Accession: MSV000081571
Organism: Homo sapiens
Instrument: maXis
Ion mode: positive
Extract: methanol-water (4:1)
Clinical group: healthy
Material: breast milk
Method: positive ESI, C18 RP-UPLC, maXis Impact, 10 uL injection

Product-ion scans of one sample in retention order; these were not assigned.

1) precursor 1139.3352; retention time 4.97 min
Strong, over 30%: 226.120, 183.149, 211.146, 101.072, 410.240, 436.256, 323.172 | Medium, 10 to 30%: 268.167, 115.087, 624.369, 169.098, 295.140, 340.160, 566.326, 1060.620, 227.119, 245.125, 212.148, 473.238, 198.126, 460.223, 598.308, 716.350, 217.133, 511.282, 282.180, 437.259, 233.130

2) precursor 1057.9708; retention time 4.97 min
Strong, over 30%: 226.119, 183.149, 211.144 | Medium, 10 to 30%: 436.256, 598.302, 327.164, 453.251, 408.260, 282.180, 226.157, 624.372, 323.174, 169.133, 198.124, 197.129, 507.225, 136.076, 367.245, 339.205, 511.289, 396.219, 227.121, 388.168, 946.529, 245.129, 309.157, 173.130, 354.176

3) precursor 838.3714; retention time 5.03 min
Strong, over 30%: 226.118, 183.148, 211.144 | Medium, 10 to 30%: 110.074, 245.130, 101.074, 354.179, 233.131, 217.135, 227.109, 226.157, 198.130, 340.188, 261.121, 340.168, 324.178, 325.182, 129.101, 677.385, 466.242, 324.231, 323.169, 511.286, 776.469, 115.086, 436.256, 507.222, 169.097

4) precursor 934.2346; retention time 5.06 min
Strong, over 30%: 226.116, 183.150, 115.089, 198.125, 136.079, 323.173, 129.104, 282.187, 169.132 | Medium, 10 to 30%: 211.147, 339.202, 268.165, 624.369, 410.236, 327.166, 453.244, 226.150, 243.148, 436.257, 507.222, 340.161, 212.143, 579.314, 473.236, 245.129, 806.411, 110.072, 86.095

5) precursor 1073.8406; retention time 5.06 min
Strong, over 30%: 226.118, 183.150, 211.143, 436.253, 354.178 | Medium, 10 to 30%: 323.171, 327.168, 511.284, 640.374, 598.307, 198.124, 640.881, 507.225, 228.133, 697.368, 408.260, 533.310, 226.154, 624.372, 440.252, 309.155, 110.072, 245.128, 252.108, 905.487, 452.287, 169.134, 453.245

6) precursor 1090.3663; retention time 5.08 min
Strong, over 30%: 226.118, 436.253, 211.147, 183.148 | Medium, 10 to 30%: 226.154, 410.239, 268.166, 367.230, 511.294, 115.088, 422.238, 624.371, 197.128, 245.126, 136.075, 636.307, 198.127, 324.228, 340.158, 600.270, 339.203, 473.242, 716.356, 323.171, 217.133, 480.313, 453.246, 312.186

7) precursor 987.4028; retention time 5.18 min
Strong, over 30%: 226.118, 211.146, 183.148 | Medium, 10 to 30%: 327.169, 169.133, 323.179, 197.127, 624.369, 226.158, 507.223, 198.124, 453.241, 110.072, 487.270, 598.309, 440.247, 217.133, 777.438, 101.070, 640.389, 115.085, 354.180, 470.244, 448.230, 697.376, 862.489, 280.166, 203.119

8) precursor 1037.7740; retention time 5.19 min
Strong, over 30%: 226.120, 183.149, 211.143, 473.243, 410.240 | Medium, 10 to 30%: 136.076, 169.133, 327.166, 323.170, 436.252, 890.554, 344.197, 115.088, 425.257, 268.164, 199.107, 198.131, 598.298, 465.211, 946.528, 217.130, 212.149, 110.072, 453.244, 511.278, 340.168, 187.145, 309.153

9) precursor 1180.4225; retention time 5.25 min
Strong, over 30%: 226.119 | Medium, 10 to 30%: 183.147, 367.235, 911.491, 598.308, 211.144, 436.254, 198.125, 169.097, 624.371, 327.166, 354.175, 566.329, 410.241, 408.259, 862.475, 697.365, 470.244, 363.167, 473.240, 340.183, 197.127, 324.225, 169.134, 422.246, 325.185, 323.168, 493.268

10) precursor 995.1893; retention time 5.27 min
Strong, over 30%: 226.120, 183.149, 436.258, 211.144 | Medium, 10 to 30%: 410.237, 169.133, 198.124, 354.174, 282.181, 323.175, 197.128, 227.118, 624.368, 453.251, 268.165, 862.481, 226.154, 136.077, 184.152, 367.233, 566.324, 440.252, 730.404, 212.150, 511.295, 340.199, 309.155, 217.133

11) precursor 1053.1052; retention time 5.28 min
Strong, over 30%: 226.119, 183.149, 211.144, 624.373 | Medium, 10 to 30%: 323.174, 453.251, 511.285, 598.296, 203.121, 197.129, 436.254, 169.135, 227.120, 470.243, 410.234, 257.125, 198.126, 862.492, 437.255, 354.179, 507.223, 327.167, 438.311, 599.304, 252.108, 243.143, 305.162, 268.168

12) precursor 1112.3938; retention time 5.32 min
Strong, over 30%: 226.118, 211.143, 183.149 | Medium, 10 to 30%: 436.251, 169.135, 323.170, 480.325, 101.070, 363.163, 437.258, 624.373, 453.237, 975.553, 197.125, 233.125, 473.238, 776.464, 729.407, 243.134, 318.140, 268.166, 354.176, 340.191, 208.111, 598.293, 905.492, 410.240, 465.207

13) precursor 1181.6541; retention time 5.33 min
Strong, over 30%: 226.118, 436.254, 211.141, 367.232, 323.170, 183.147, 440.246 | Medium, 10 to 30%: 911.499, 453.245, 912.495, 282.182, 356.193, 217.129, 776.474, 309.151, 212.140, 677.397, 308.192, 198.122, 511.284, 200.141, 598.307, 712.412, 452.323, 363.165, 624.367, 340.161, 227.125

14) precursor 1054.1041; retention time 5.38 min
Strong, over 30%: 226.118, 211.145 | Medium, 10 to 30%: 436.254, 183.146, 198.124, 354.179, 257.128, 327.164, 624.384, 323.169, 203.120, 242.151, 663.414, 946.550, 862.473, 440.258, 260.106, 227.174, 598.299, 452.284, 410.238, 834.515, 427.251, 169.131, 426.237, 599.304, 212.147, 519.263

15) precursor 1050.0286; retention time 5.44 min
Strong, over 30%: 226.120, 211.143, 227.123, 327.164 | Medium, 10 to 30%: 183.148, 511.287, 473.235, 323.171, 697.365, 410.236, 422.240, 342.188, 207.115, 624.359, 136.076, 598.305, 115.086, 436.256, 169.131, 298.180, 203.120, 355.184, 470.251, 197.130, 110.075, 453.269, 453.234, 566.331

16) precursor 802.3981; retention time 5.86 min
Strong, over 30%: 337.273, 220.037 | Medium, 10 to 30%: 338.276, 556.305 | Weak, up to 10%: 467.136, 268.061, 339.283, 221.046, 188.090, 232.038, 93.015, 464.254, 303.203, 634.884, 672.039, 269.128, 665.078, 250.046, 437.194, 270.896, 277.998, 350.157, 802.395, 416.872, 152.071, 142.028, 584.571, 570.793

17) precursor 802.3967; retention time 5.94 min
Strong, over 30%: 337.274, 556.308 | Medium, 10 to 30%: 220.038, 338.283, 152.073, 557.308, 586.308, 538.298 | Weak, up to 10%: 339.272, 587.316, 539.305, 294.067, 95.089, 188.092, 426.440, 368.156, 442.511, 723.990, 295.067, 370.794, 802.404, 785.393, 351.704, 304.989, 604.335, 766.386, 140.068, 250.048

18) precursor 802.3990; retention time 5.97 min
Strong, over 30%: 337.274, 556.303 | Medium, 10 to 30%: 557.311, 338.277, 538.294, 152.068, 220.038, 586.313, 802.397 | Weak, up to 10%: 558.312, 604.329, 188.091, 170.084, 122.063, 294.077, 766.375, 206.102, 587.324, 539.297, 251.054, 568.300, 140.069, 350.150, 339.269, 167.025, 478.295, 141.074, 207.106

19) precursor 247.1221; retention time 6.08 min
Strong, over 30%: 247.119, 229.110 | Medium, 10 to 30%: 212.105, 211.097, 229.070, 123.115 | Weak, up to 10%: 131.059, 169.021, 186.014, 135.037, 161.106, 231.127, 205.071, 227.125, 159.033, 146.999, 147.116

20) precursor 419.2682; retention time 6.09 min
Strong, over 30%: 265.132, 247.121 | Medium, 10 to 30%: 229.112, 283.142, 211.101 | Weak, up to 10%: 266.135, 248.124, 401.254, 419.265, 267.137, 230.116

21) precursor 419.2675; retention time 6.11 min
Strong, over 30%: 265.132, 247.122 | Medium, 10 to 30%: 229.111, 283.141, 211.101 | Weak, up to 10%: 266.135, 248.124, 419.265

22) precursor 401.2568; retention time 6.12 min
Strong, over 30%: 265.132, 247.121 | Medium, 10 to 30%: 229.111, 211.100, 283.143, 266.137 | Weak, up to 10%: 249.158, 248.123

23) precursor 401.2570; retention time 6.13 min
Strong, over 30%: 265.132, 247.121 | Medium, 10 to 30%: 229.110, 283.143, 211.101 | Weak, up to 10%: 266.136, 249.155, 309.174, 327.184, 248.128, 385.287

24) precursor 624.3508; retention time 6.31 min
Strong, over 30%: 622.029 | Medium, 10 to 30%: 540.008 | Weak, up to 10%: 558.021, 337.272, 477.987, 475.991, 393.970, 455.987, 413.977, 541.007, 415.970

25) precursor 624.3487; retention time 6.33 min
Strong, over 30%: 622.029 | Medium, 10 to 30%: 540.005 | Weak, up to 10%: 477.991, 275.155, 558.013, 455.987, 337.273, 393.974, 475.993, 331.953, 541.007, 293.161

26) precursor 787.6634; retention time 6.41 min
Strong, over 30%: 184.073 | Medium, 10 to 30%: 511.331, 603.542, 512.337, 604.546, 542.321, 275.150, 605.541, 257.139, 572.344, 331.186 | Weak, up to 10%: 493.166, 543.338, 614.147, 469.119, 259.961, 95.084, 183.152, 185.072, 175.154, 485.758, 626.368, 293.158, 98.988, 741.362, 467.220, 322.176, 593.421

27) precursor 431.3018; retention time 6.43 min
Strong, over 30%: 275.153, 223.049, 349.189, 331.179, 167.022, 293.162, 149.012, 294.194, 257.143, 131.002 | Medium, 10 to 30%: 203.111, 239.131, 112.029, 350.193, 332.179, 257.209 | Weak, up to 10%: 276.155, 258.145, 205.039, 294.162, 183.175, 224.052, 185.032, 313.164, 311.177, 209.038, 294.694, 109.103

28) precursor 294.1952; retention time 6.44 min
Strong, over 30%: 275.152, 257.143 | Medium, 10 to 30%: 131.003, 167.022, 239.132, 149.012, 223.048, 276.156 | Weak, up to 10%: 134.998, 109.103, 119.003, 201.184, 258.146, 98.976, 112.988, 240.132, 279.142, 258.216, 107.088, 257.209, 95.088, 90.015, 185.051, 281.751, 275.090, 283.162, 148.097, 93.068

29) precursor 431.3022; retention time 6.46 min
Strong, over 30%: 275.153, 223.049, 349.190, 167.025, 149.011, 331.180, 203.112, 294.196, 257.142, 293.165 | Medium, 10 to 30%: 131.003, 112.029, 350.191, 212.114, 332.185 | Weak, up to 10%: 313.176, 239.134, 205.035, 276.155, 257.213, 123.117, 224.051, 121.033, 132.007, 351.192, 258.215, 294.698, 258.141

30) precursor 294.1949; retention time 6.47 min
Strong, over 30%: 275.153, 167.024, 257.141, 131.001, 223.050, 149.014 | Medium, 10 to 30%: 239.130, 98.976, 276.155, 100.994 | Weak, up to 10%: 165.009, 112.037, 219.175, 151.029, 279.151, 128.014, 243.126, 95.088, 267.143, 224.051, 109.101, 121.104, 235.127, 223.129, 277.162, 275.325, 109.028, 265.139
